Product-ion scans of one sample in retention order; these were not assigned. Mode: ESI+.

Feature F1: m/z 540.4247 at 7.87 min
LARGE (> 50 %): 540.422,270.277
MEDIUM (10–50 %): 537.414,394.208,297.166,271.282,197.078,184.068,170.087,169.086,155.110,140.075,104.107,88.078

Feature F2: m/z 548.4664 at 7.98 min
LARGE (> 50 %): 548.465,270.278,219.175
MEDIUM (10–50 %): 271.279,240.110,220.178,88.076
SMALL (≤ 10 %): 310.193,195.068,187.984,184.077,175.927,119.084,88.879

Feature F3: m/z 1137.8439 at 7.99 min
LARGE (> 50 %): 783.568,782.567
MEDIUM (10–50 %): 784.579,757.554,723.501
SMALL (≤ 10 %): 802.726,787.083,711.555,538.859,401.255,395.286,333.169,184.074,117.088

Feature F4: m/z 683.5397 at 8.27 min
LARGE (> 50 %): 353.266
MEDIUM (10–50 %): 626.426,626.376,569.397,506.379,501.396,479.411,354.267,353.312,229.118,219.069,184.072,146.978,97.101

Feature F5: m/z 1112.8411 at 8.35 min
LARGE (> 50 %): 782.569
MEDIUM (10–50 %): 809.572,808.575,784.572,783.576,757.550,756.551
SMALL (≤ 10 %): 783.010,782.656,781.466,723.495,683.583,480.722,140.063

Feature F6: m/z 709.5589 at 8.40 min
LARGE (> 50 %): 379.281,353.265
MEDIUM (10–50 %): 380.284,354.270,349.209
SMALL (≤ 10 %): 528.469,355.268,350.220

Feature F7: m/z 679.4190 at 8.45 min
LARGE (> 50 %): 679.417
MEDIUM (10–50 %): 184.072
SMALL (≤ 10 %): 677.409,516.942,495.409,435.185,395.488,350.215,349.209,325.234,268.127,267.947,185.074,86.096

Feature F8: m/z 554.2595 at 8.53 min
LARGE (> 50 %): 554.262
MEDIUM (10–50 %): 421.186,420.182,419.187
SMALL (≤ 10 %): 539.899,507.749,460.805,405.175,282.278,201.061,184.071,121.098,120.099,119.088

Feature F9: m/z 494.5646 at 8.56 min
LARGE (> 50 %): 494.564
MEDIUM (10–50 %): 363.175,307.109,254.279,251.049,242.280,140.070
SMALL (≤ 10 %): 308.120,285.138,252.084,202.119,202.071,184.073,141.056

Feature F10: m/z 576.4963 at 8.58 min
LARGE (> 50 %): 576.497,298.309
MEDIUM (10–50 %): 316.312,300.315,299.317,219.174
SMALL (≤ 10 %): 574.481,455.223,299.369,259.117,242.252,220.183,184.069,87.044

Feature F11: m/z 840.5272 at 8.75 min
LARGE (> 50 %): 782.562,184.073
MEDIUM (10–50 %): 786.647,785.553,783.559,768.574,724.518,723.497,413.296,352.230,296.217,193.196,146.980,86.098

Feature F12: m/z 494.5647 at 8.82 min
LARGE (> 50 %): 494.561
MEDIUM (10–50 %): 329.308
SMALL (≤ 10 %): 447.091,419.209,393.076,350.433,342.783,242.308,200.948,195.073,134.105,110.105,100.026,96.091

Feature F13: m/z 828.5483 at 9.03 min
LARGE (> 50 %): 184.074
MEDIUM (10–50 %): 828.555,789.690,782.571,773.616,770.470,768.639,768.595,649.525,645.483,359.271,185.082,146.980,86.095

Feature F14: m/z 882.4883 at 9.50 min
LARGE (> 50 %): 184.072
MEDIUM (10–50 %): 882.486,878.712,782.568,756.565,725.560,709.505,603.534,600.495,505.360,306.987,305.983,283.013,185.067

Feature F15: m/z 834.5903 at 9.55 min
LARGE (> 50 %): 493.476,492.478,264.266,184.072
MEDIUM (10–50 %): 834.594,816.582,474.461,282.278,252.267,239.094,237.241,236.236,207.997,185.073

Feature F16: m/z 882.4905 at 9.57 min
LARGE (> 50 %): 184.071
MEDIUM (10–50 %): 882.490,878.694,818.574,725.565,578.510,577.526,546.277,307.981,306.983,305.980,283.015,125.002,86.099

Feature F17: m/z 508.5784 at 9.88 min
LARGE (> 50 %): 508.579
MEDIUM (10–50 %): 377.188
SMALL (≤ 10 %): 506.412,494.355,362.988,335.160,280.144,265.058,256.301,254.250,214.090,209.085,196.124,100.074

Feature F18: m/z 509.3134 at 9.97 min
LARGE (> 50 %): 509.315
MEDIUM (10–50 %): 492.547,440.091,426.207,424.169,347.352,308.906,282.318,257.169,255.241,249.883,238.149,172.861,171.088

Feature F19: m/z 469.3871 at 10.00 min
LARGE (> 50 %): 469.386
MEDIUM (10–50 %): 467.507,466.533,450.491,303.204,302.847,244.256,242.284,242.191,223.081,211.080,162.106,95.088,88.076

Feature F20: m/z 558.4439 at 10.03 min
LARGE (> 50 %): 558.444
MEDIUM (10–50 %): 556.332,520.564,477.138,434.342,392.958,307.312,297.176,282.111,263.242,226.954,136.118,135.007,109.100

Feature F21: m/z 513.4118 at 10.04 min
LARGE (> 50 %): 513.411
MEDIUM (10–50 %): 511.560
SMALL (≤ 10 %): 510.607,509.587,401.026,385.139,257.144,256.273,237.064,233.108,206.232,184.893,163.107,148.938

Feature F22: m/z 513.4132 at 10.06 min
LARGE (> 50 %): 513.414
MEDIUM (10–50 %): 511.575,256.258,123.045
SMALL (≤ 10 %): 493.546,441.197,439.112,326.968,313.268,270.275,269.247,178.967,135.012,89.059

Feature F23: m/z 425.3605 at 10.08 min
LARGE (> 50 %): 425.360
MEDIUM (10–50 %): 421.684,408.441,290.009,258.823,212.239,147.090,135.007,104.048
SMALL (≤ 10 %): 409.172,184.893,180.994,162.048,146.062

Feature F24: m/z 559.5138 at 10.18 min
LARGE (> 50 %): 559.513
MEDIUM (10–50 %): 534.715,502.366,425.214,421.235,349.850,313.194,288.947,282.275,262.868,255.056,218.911,189.976,157.084

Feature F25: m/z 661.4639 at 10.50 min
LARGE (> 50 %): 661.458
MEDIUM (10–50 %): 592.516,489.355,405.221,200.948,188.107,155.104
SMALL (≤ 10 %): 308.194,299.999,196.100,177.071,153.059,133.084,109.099

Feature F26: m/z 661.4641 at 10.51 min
LARGE (> 50 %): 661.465
MEDIUM (10–50 %): 490.358,489.354,130.094
SMALL (≤ 10 %): 467.363,459.318,322.944,189.016,185.082,141.143,134.018,128.104,128.086,109.100

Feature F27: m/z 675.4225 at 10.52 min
LARGE (> 50 %): 675.428
MEDIUM (10–50 %): 673.490,440.121,361.241,342.777,286.015,190.018,171.971,140.090,139.113,135.005,120.093,117.054,113.054

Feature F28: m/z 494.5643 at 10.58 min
LARGE (> 50 %): 494.561
MEDIUM (10–50 %): 365.176,302.828,242.284,176.064,162.014,104.005,81.068,52.070
SMALL (≤ 10 %): 309.103,307.105,246.135,216.929,206.946

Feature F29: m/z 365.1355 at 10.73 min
LARGE (> 50 %): 363.375,363.141,347.120,303.228,251.000,236.000,226.955,207.130,204.060,185.890,162.998,149.013,135.023,85.099

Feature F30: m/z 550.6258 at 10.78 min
LARGE (> 50 %): 550.628
MEDIUM (10–50 %): 361.244,349.266,235.170,229.167,188.145,176.066,158.967,135.002
SMALL (≤ 10 %): 426.452,301.040,279.985,220.272,156.170

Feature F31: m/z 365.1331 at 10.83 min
LARGE (> 50 %): 337.979,309.235,300.971,246.110,185.171,184.895,177.071,175.066,160.032,140.900,129.982,122.081,105.032,104.989

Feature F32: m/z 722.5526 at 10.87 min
LARGE (> 50 %): 722.549
MEDIUM (10–50 %): 667.488,666.485,542.484,361.273,216.922
SMALL (≤ 10 %): 655.493,408.351,364.261,339.904,327.302,305.929,184.071,138.976

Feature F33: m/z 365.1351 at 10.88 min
LARGE (> 50 %): 363.185,349.317,307.153,268.144,240.143,226.949,198.862,182.889,168.044,164.088,145.903,90.977,90.939,80.948

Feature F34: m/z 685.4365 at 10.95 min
LARGE (> 50 %): 685.436
MEDIUM (10–50 %): 682.511,665.446,552.342,460.208,423.224,331.017,317.873,216.922,207.132,196.882,174.013,137.057,133.085

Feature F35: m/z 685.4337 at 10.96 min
LARGE (> 50 %): 685.430
MEDIUM (10–50 %): 669.672,609.395,579.375,552.326,464.961,336.132,296.329,264.857,256.821,226.949,225.208,66.946
SMALL (≤ 10 %): 216.919

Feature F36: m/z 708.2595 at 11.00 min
LARGE (> 50 %): 708.265,669.242,668.239,667.237
MEDIUM (10–50 %): 705.489,685.241,670.245,664.459,663.458,415.120,293.203,272.701,185.075,184.077

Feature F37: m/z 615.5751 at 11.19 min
LARGE (> 50 %): 615.580
MEDIUM (10–50 %): 503.347,373.221,363.178,345.170,216.926,173.974,162.048,158.963,123.944,123.082,107.982,97.064,87.039

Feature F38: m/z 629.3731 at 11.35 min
LARGE (> 50 %): 629.370
MEDIUM (10–50 %): 559.492,206.892
SMALL (≤ 10 %): 553.331,312.049,301.817,298.813,294.905,248.995,233.027,216.917,202.026,176.057,106.962

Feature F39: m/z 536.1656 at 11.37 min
LARGE (> 50 %): 299.061,262.253
MEDIUM (10–50 %): 518.497,504.108,503.107,416.040,415.034,345.971,341.017,301.056,281.046,263.258,167.057,149.046

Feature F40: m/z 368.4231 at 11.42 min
LARGE (> 50 %): 368.424
MEDIUM (10–50 %): 324.377,254.977,237.119,213.109,199.204,195.977,148.094,116.049,104.011,95.086
SMALL (≤ 10 %): 337.318,135.095,89.087

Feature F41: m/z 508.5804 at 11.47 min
LARGE (> 50 %): 508.580
MEDIUM (10–50 %): 464.533,452.491,413.255,356.379,300.850,283.284,256.271,241.041,213.010,184.888,147.013,134.016,109.104

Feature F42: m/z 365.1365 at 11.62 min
LARGE (> 50 %): 365.135,352.394,325.155,312.326,254.134,252.852,216.012,199.168,184.885,169.982,133.072,107.091,104.009,80.946

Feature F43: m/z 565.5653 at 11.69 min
LARGE (> 50 %): 310.311,282.278
MEDIUM (10–50 %): 565.564,327.336,311.313,309.328,296.099,283.282,212.978,187.985,176.067,163.004,145.058,135.005

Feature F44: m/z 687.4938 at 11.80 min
LARGE (> 50 %): 687.498
MEDIUM (10–50 %): 685.524,685.451,685.431,436.515,383.241,360.058,296.162,233.025,216.928,213.166,178.114,177.158,146.916

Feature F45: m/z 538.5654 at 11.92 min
LARGE (> 50 %): 282.281
MEDIUM (10–50 %): 536.604,498.289,492.546,401.003,336.188,299.303,283.279,281.297,254.288,189.013,160.035,135.003,132.985

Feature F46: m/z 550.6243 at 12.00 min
LARGE (> 50 %): 550.626
MEDIUM (10–50 %): 401.241,352.797,318.125,311.284,296.332,216.921,210.895,208.893,184.887,162.991,104.011,90.972,80.950

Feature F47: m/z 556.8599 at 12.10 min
LARGE (> 50 %): 554.563,226.951,216.922,135.001
MEDIUM (10–50 %): 354.322,346.863,316.061,282.258,239.781,206.986,163.107,158.976,129.066,127.147

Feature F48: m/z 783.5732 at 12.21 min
LARGE (> 50 %): 184.074
MEDIUM (10–50 %): 783.572,723.496,600.507,599.503,578.512,577.519,503.307,410.869,352.897,290.945,226.951,162.048,124.086

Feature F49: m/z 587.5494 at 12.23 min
LARGE (> 50 %): 587.549
MEDIUM (10–50 %): 216.925
SMALL (≤ 10 %): 459.080,336.090,260.955,231.959,226.964,190.022,161.929,135.005,126.080,104.004,90.978,82.946

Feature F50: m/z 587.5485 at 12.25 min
LARGE (> 50 %): 587.549
SMALL (≤ 10 %): 460.327,400.903,324.038,295.889,266.851,216.921,208.893,206.901,190.051,190.029,163.011,132.989,104.005

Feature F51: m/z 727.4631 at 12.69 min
LARGE (> 50 %): 686.438,685.436
MEDIUM (10–50 %): 687.442
SMALL (≤ 10 %): 542.484

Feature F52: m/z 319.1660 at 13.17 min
LARGE (> 50 %): 319.167,213.115
MEDIUM (10–50 %): 317.148,279.127,278.140,261.112,238.108,237.114,236.102,217.138,215.095,212.105,174.107,124.095

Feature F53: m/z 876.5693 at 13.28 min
LARGE (> 50 %): 184.072
MEDIUM (10–50 %): 829.467,809.587,808.581,673.655,603.530,523.452,478.745,427.907,344.866,335.072,305.974,268.002,146.979

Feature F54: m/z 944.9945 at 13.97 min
LARGE (> 50 %): 944.988
MEDIUM (10–50 %): 812.001,801.217,799.637,797.777,791.725,780.738,754.850,724.344,719.745,622.586,621.986,176.061,106.953

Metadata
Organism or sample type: Homo sapiens
MS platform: maXis
Method: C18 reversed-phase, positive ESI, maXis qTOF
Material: sputum
Title: Cross Sectional CF Sputum Samples
